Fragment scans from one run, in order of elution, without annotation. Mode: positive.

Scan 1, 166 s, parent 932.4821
m/e        rel. int.
637.3033   100
654.3296   52
932.4856   17
581.2388   7
279.1582   2
602.3898   1

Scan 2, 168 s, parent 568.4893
m/e        rel. int.
533.4539   100
551.4672   48
568.4921   33
515.4471   26
497.4428   8
279.2325   5
523.4306   3
433.3751   3
497.4208   3
415.3493   3
401.3392   2
467.2291   2
399.3556   2
389.3387   2
505.4355   2
377.3494   2
550.4565   2
510.3945   2
487.4427   2
391.3235   2
417.3689   2
532.4407   1
403.3461   1
363.3169   1
391.3564   1
375.3287   1
135.1179   1
235.2061   1
431.3717   1
479.4255   1
433.3541   1

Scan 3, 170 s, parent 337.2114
m/e        rel. int.
59.0623    100
337.2125   60
279.0947   3
284.2443   3
216.9480   2

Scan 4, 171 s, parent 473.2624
m/e        rel. int.
473.2649   100
59.0626    21
306.1995   3
456.4159   2
305.1847   2
455.3371   2
325.1542   1
146.1032   1
88.1135    1
471.7304   1
429.3657   1
145.0975   1

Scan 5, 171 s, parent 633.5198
m/e        rel. int.
633.5204   100
59.0629    12
355.2185   1
616.1858   1
353.2043   1
102.1294   1
631.4844   1
103.0862   1
631.4390   1

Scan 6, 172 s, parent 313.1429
m/e        rel. int.
149.0221   100
91.0554    81
313.1436   56
205.0849   24
263.2398   4
123.0506   4
295.2570   4
239.0779   3
65.0427    3
295.1963   3
170.0403   2
295.3025   2
277.2105   2
150.1331   2
245.2329   2
123.1140   2
81.0695    2
69.0705    2
271.2285   1

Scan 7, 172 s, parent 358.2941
m/e        rel. int.
358.2965   100
341.0948   31
298.2747   15
87.0450    6
256.9630   3
341.2986   2
272.2521   2
309.2844   2
281.2496   1
212.2299   1
215.0280   1
165.0668   1
152.0648   1
263.2822   1
247.0580   1
167.0845   1
177.1284   1
229.0423   1
212.2426   1
341.1628   1
305.1756   1
256.2645   1

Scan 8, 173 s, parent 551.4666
m/e        rel. int.
551.4658   100
533.4508   80
534.2797   14
515.4324   12
515.4544   11
497.4297   8
491.3187   5
184.0794   4
479.4352   4
279.2323   4
491.3433   3
407.3439   3
373.3323   3
391.3625   3
379.2851   3
505.4611   3
401.3438   3
417.3651   2
119.0845   2
549.7178   2
510.2351   2
417.3562   2
516.4310   2
109.1041   2
449.3545   2
533.4964   2
219.2074   2
415.3647   2
265.2117   2
403.3543   2
379.2515   1
399.2093   1
59.0654    1
181.1181   1
371.3346   1
435.3393   1

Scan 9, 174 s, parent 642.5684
m/e        rel. int.
642.5639   100
281.2458   20
317.2684   12
362.2372   7
361.2318   6
299.2591   6
522.3809   5
263.2376   4
245.2306   4
625.4919   3
579.5117   2
597.5053   2
579.4833   2
625.5356   2
326.3048   1
625.2867   1
364.2964   1
175.1423   1
625.4684   1
589.4949   1
501.2937   1
256.2584   1
607.4714   1
179.1705   1
177.1118   1
561.4649   1
560.3660   1

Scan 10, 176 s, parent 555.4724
m/e        rel. int.
555.4711   100
372.1020   24
356.0707   15
371.1037   13
59.0626    12
355.0679   8
224.0619   5
223.0606   5
282.0504   5
281.0526   3
538.1513   3
266.9989   3
539.2588   3
538.4537   2
207.0345   2
268.0021   2
208.0340   2
537.4392   2
420.1897   2
502.4283   1
520.1534   1
277.1630   1
520.4367   1
520.4602   1
538.1964   1
298.0783   1
449.3580   1
342.0324   1
538.4269   1
342.0116   1
421.1819   1
520.1299   1
328.2280   1
519.4805   1
268.9738   1
267.9901   1

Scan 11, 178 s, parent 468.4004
m/e        rel. int.
433.3658   100
415.3561   81
468.4017   60
405.3712   42
451.3767   38
249.2591   8
405.3987   7
279.2269   6
397.3596   4
151.1125   4
389.3376   4
387.3672   3
317.2786   3
273.2566   3
185.1495   3
394.2968   3
317.2453   3
391.3674   3
389.3789   2
450.3344   2
450.3581   2
137.1317   2
293.2488   2
59.0635    2
345.3176   2
331.2973   2
313.2530   2
391.3416   2
175.1538   2
265.2236   2
107.0842   2
409.3274   2
379.3407   1
173.1329   1
305.2530   1
303.2613   1

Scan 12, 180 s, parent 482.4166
m/e        rel. int.
447.3856   100
419.3826   96
482.4109   95
429.3815   84
465.4114   36
465.3850   33
411.3669   17
465.3548   12
177.1675   9
447.3269   8
418.3554   8
59.0629    6
177.1093   6
447.3486   6
419.4218   6
401.3536   6
369.3514   5
341.3148   5
133.0862   4
131.0829   4
441.3389   4
81.0765    3
465.3642   3
235.2016   3
201.1643   3
189.1559   3
145.0948   2
123.1152   2
341.3039   2
315.2814   2
71.0843    2
171.1136   1

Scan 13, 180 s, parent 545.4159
m/e        rel. int.
435.1664   100
545.4091   90
229.0016   27
183.0410   12
379.1073   11
321.2404   4
165.0293   4
433.8052   2
527.4713   2
543.5435   1
361.0945   1
295.2304   1
492.4399   1
543.6797   1
474.4436   1

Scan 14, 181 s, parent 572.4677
m/e        rel. int.
555.4375   100
277.2176   67
519.4138   42
519.4752   33
501.4690   25
537.4162   19
537.4615   17
519.4564   16
265.2139   11
537.4370   10
445.3106   9
425.3196   9
554.4196   9
135.1137   8
485.3578   8
279.2253   7
491.4589   6
294.2097   6
449.3539   6
421.3913   6
367.3022   6
555.2990   5
555.3489   5
555.3722   5
537.5005   5
513.2935   5
293.2120   4
291.1902   4
145.0996   4
555.3206   3
133.1004   3
225.1540   3
501.4887   3
471.3498   3
459.3510   3
405.3120   3

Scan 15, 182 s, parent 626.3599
m/e        rel. int.
433.3653   100
609.3966   82
609.4999   18
88.1124    16
591.4530   16
167.0697   13
609.4688   9
573.4612   9
566.3406   9
608.4408   8
591.4974   8
566.3906   5
573.5090   5
295.2232   4
579.4396   4
59.0630    4
279.2348   3
435.3785   3
545.4929   3
527.4710   3
591.4798   3
432.3916   2
348.2900   2
591.5278   2
590.3622   2
544.3348   2
273.1864   2
346.2530   2
573.4262   1
573.4837   1
568.2836   1
563.4758   1
555.4404   1
125.1343   1

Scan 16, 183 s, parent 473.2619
m/e        rel. int.
473.2665   100
59.0627    15
420.3916   6
413.2755   2
438.4065   2
195.1094   2
282.2564   1
301.1418   1
88.1132    1
88.1209    1
413.2566   1

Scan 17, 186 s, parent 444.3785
m/e        rel. int.
444.3734   100
409.3603   60
381.3660   48
59.0622    32
302.1404   15
427.3679   15
363.3590   14
427.3868   14
310.2082   12
391.3635   11
345.3539   11
381.3830   9
185.1170   8
408.3919   8
283.2695   6
395.3230   6
219.1724   6
372.3687   6
363.3061   6
169.1614   5
121.1052   5
81.0714    4
185.1007   4
109.0960   3
95.0845    3
207.1436   3
135.1129   2
55.0572    2
381.3005   2
363.2846   2
251.2383   2
149.1324   1

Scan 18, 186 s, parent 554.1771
m/e        rel. int.
371.1013   100
355.0670   60
281.0534   23
266.9997   17
554.1818   17
223.0637   16
420.1854   8
297.0855   7
537.1708   6
207.0315   6
519.1384   5
429.0888   5
537.1490   4
341.0092   3
445.1219   3
191.0047   2
73.0492    2
419.1881   2
147.0629   2
537.3270   2

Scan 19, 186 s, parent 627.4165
m/e        rel. int.
219.1732   100
301.1410   21
592.4819   14
434.3830   12
610.3967   10
610.3578   9
434.3997   9
434.4191   8
59.0630    8
567.2720   6
203.1360   6
567.3824   6
432.3832   5
349.2762   5
434.3518   4
433.3808   4
595.4467   4
574.5081   4
609.4985   3
574.4717   3
567.3638   2
480.2320   2
167.0784   2
165.0899   2
97.0759    2
219.2017   2
567.2912   1
219.1956   1

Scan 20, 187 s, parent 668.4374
m/e        rel. int.
668.4423   100
633.4943   11
608.4373   8
59.0632    7
651.3156   7
633.5475   5
615.4792   5
608.3387   5
88.1142    1
133.0879   1

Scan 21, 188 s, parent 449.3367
m/e        rel. int.
59.0620    100
367.2821   52
389.2568   20
414.3479   16
431.3487   12
315.2438   6
413.3676   5
403.3607   4
431.3781   4
117.0056   3
104.9916   3
432.3129   3
389.3670   2
315.2153   2
432.3707   2
417.3260   2
395.3217   2
432.3486   2
343.2253   2

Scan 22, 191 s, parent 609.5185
m/e        rel. int.
609.5184   100
574.4891   30
592.4631   18
592.4942   18
574.4507   11
59.0631    9
302.1537   7
549.2854   6
433.3831   6
591.4599   6
574.4653   6
549.2549   5
556.4353   5
303.1562   5
279.2281   5
538.4406   4
433.3651   4
573.5098   4
556.4576   4
528.4498   4
294.2188   3
418.3401   3
324.2257   3
293.2209   3
573.4846   3
546.4652   3
331.2432   3
574.5295   3
303.1365   2
573.4305   2
551.4468   2
520.4387   2
324.2390   2
280.2310   2
301.1397   2
323.2369   2

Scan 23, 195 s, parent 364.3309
m/e        rel. int.
329.2947   100
347.3057   76
323.2271   43
364.3317   29
255.2590   15
327.2898   8
253.2515   8
273.2678   6
328.2904   6
346.3096   5
341.2332   4
57.0720    3
254.2526   3
95.0869    3
71.0866    3
124.1222   3
72.0893    2
123.1166   2
96.0876    2
97.0986    2
272.2604   2
85.1016    2
83.0873    2
81.0689    2
109.1019   2
237.2486   2
329.2208   1
139.1431   1
328.3154   1
110.1073   1
347.1715   1
58.0735    1
86.1060    1
271.2679   1

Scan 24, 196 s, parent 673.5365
m/e        rel. int.
329.2430   100
673.5324   91
367.2833   19
389.2677   6
613.5002   4
613.3995   1
613.4377   1
615.4084   1
329.1670   1

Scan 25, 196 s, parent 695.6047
m/e        rel. int.
351.3086   100
695.5962   46
580.5325   19
635.4506   15
355.2093   3
59.0616    2
635.2681   2
635.5132   2
601.4862   1
350.3142   1
389.2605   1

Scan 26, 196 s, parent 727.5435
m/e        rel. int.
667.5178   100
443.2672   15
727.5388   13
309.2106   9
607.4982   7
323.2222   5
383.2475   4

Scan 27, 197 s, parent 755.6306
m/e        rel. int.
755.6229   100
411.2492   26
695.5087   19
329.2336   12
59.0628    5
737.5058   4
695.3559   3
695.3969   3
184.0678   2
219.1694   2
367.2903   2
695.4285   2
669.4724   2
657.4175   2
329.2560   1
711.5157   1
471.1830   1
411.2970   1

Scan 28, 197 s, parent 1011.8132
m/e        rel. int.
1011.8054  100
667.5163   66
727.5415   11
653.4974   3
951.7251   2
309.2091   2
401.2580   1
635.4824   1
951.7926   1
951.5945   1
951.6350   1
383.2547   1

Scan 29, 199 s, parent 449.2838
m/e        rel. int.
59.0625    100
367.2807   26
389.2564   12
432.3438   10
414.3354   6
431.3470   3
431.3942   2
171.1442   2
104.9922   2
413.3333   2
431.3718   2
329.2433   1
305.2512   1

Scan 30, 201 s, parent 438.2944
m/e        rel. int.
421.2704   100
169.0257   72
421.3642   26
403.3524   25
378.1337   21
112.9999   11
393.2935   11
421.3348   7
239.1498   7
397.2906   5
262.0449   5
371.2928   5
261.0414   4
149.0222   4
218.0548   4
420.3828   4
397.2295   3
385.3451   3
377.1175   3
150.0274   3
420.3339   3
261.2261   3
378.2064   3
392.2806   2
320.2849   2
261.0518   2
253.2488   2
304.1359   2
88.1143    2
217.0512   2
279.2444   2
415.3016   2
403.3052   2
177.1667   2
385.3004   2
163.1499   2

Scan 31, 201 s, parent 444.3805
m/e        rel. int.
444.3785   100
59.0628    26
324.2265   13
409.3680   8
381.3793   7
427.3726   6
427.3239   4
391.3564   4
323.2185   4
185.1171   3
310.2141   3
384.2497   2
377.3285   2
345.3555   2
395.3134   2
363.3496   2
309.2123   1
427.2394   1
163.1504   1
302.1383   1
363.3774   1
283.2728   1
335.2888   1
88.1122    1
149.1313   1
409.3032   1
102.1280   1
384.2799   1
297.2793   1
363.2875   1
395.3595   1
121.1051   1
386.3185   1
363.3237   1
384.3010   1
219.2109   1

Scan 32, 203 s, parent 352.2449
m/e        rel. int.
74.0967    100
279.0880   5
335.1497   3
289.9820   2
123.1101   2
88.1095    2
149.0311   2
335.3164   2
335.2698   2
299.1956   2
196.1588   1
59.0625    1
317.1206   1

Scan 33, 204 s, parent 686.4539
m/e        rel. int.
391.2836   100
279.1581   36
149.0227   29
686.4563   24
205.0857   8
167.0331   8
408.3087   4
113.1346   3
261.1457   2
296.1853   2
71.0873    1

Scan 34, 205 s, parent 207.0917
m/e        rel. int.
164.9565   100
151.1114   96
189.0865   80
151.0290   72
190.1180   54
189.0075   27
172.1028   26
148.1102   24

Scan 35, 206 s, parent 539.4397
m/e        rel. int.
521.4319   100
261.1096   87
522.4185   87
503.4331   87
504.4114   83
479.1868   79
453.2486   62
405.2196   59
59.0624    55
480.2519   38
119.0842   35
479.3120   28
495.3026   27
481.2560   23
149.0159   22
413.2778   21
481.2837   21
105.0320   18
283.0436   17
495.2759   17
461.4180   17
337.1064   14
261.1229   14
60.0588    13
521.3690   12
503.3069   12
486.3846   11
165.0915   10
88.1134    10
121.0994   8
463.2661   6
413.2542   5
89.0579    5

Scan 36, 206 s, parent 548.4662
m/e        rel. int.
548.4620   100
531.2726   76
531.4383   65
279.2301   22
119.0845   21
251.1992   18
397.1963   8
513.4246   8
263.1254   7
495.4239   7
411.1855   5
489.2509   3
133.0630   3
513.4552   3
235.1543   3
307.1194   3
411.4146   3
261.2183   2
137.1289   2
181.1236   2
135.0817   2
375.3230   2
317.1019   2
135.1146   2
233.2230   2
419.3242   2
415.3611   2
243.2091   2
488.2478   1
215.1840   1
199.1102   1
243.1004   1
277.2019   1
513.3720   1
512.4594   1
275.2010   1

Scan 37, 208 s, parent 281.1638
m/e        rel. int.
151.0273   100
150.0259   97
149.0225   61
281.1670   27
207.0909   22
206.0876   9
205.0853   6
122.0305   4
121.0294   3
263.2410   3
123.0332   2
65.0442    2
84.0829    1
137.0937   1
119.0921   1
150.0680   1
57.0742    1
109.1055   1

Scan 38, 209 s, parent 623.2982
m/e        rel. int.
623.3027   100
59.0621    8
563.2056   1
605.4958   1
541.2105   1
493.2513   1
413.2584   1
605.4344   1
563.1537   1
621.3019   1
606.5097   1
605.4570   1
552.4584   1
432.3630   1

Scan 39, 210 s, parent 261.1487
m/e        rel. int.
98.9749    100
201.0671   75
261.1455   36
140.0004   31
159.0305   29
159.0412   21
244.1160   21
159.0017   15
115.0549   14
99.9782    13
159.9980   13
160.0386   13
244.1844   10
244.2009   5
160.1082   4

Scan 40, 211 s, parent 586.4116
m/e        rel. int.
569.3807   100
586.4170   81
569.4749   27
119.0828   18
569.3198   13
135.0794   9
515.4686   9
281.2486   7
435.3082   6
569.4563   5
551.5153   5
461.3636   5
425.3405   4
413.2803   4
147.0822   3
533.4299   3
523.4693   3
400.9765   3
523.4483   2
523.4903   2
313.2849   1
59.0604    1
235.2028   1

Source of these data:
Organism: Homo sapiens
Run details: material: serum; time: 1 month; treatment: subcutaneous leptin; method: positive mode QTOF; clinical group: fatty liver disease (NAFLD)
Project: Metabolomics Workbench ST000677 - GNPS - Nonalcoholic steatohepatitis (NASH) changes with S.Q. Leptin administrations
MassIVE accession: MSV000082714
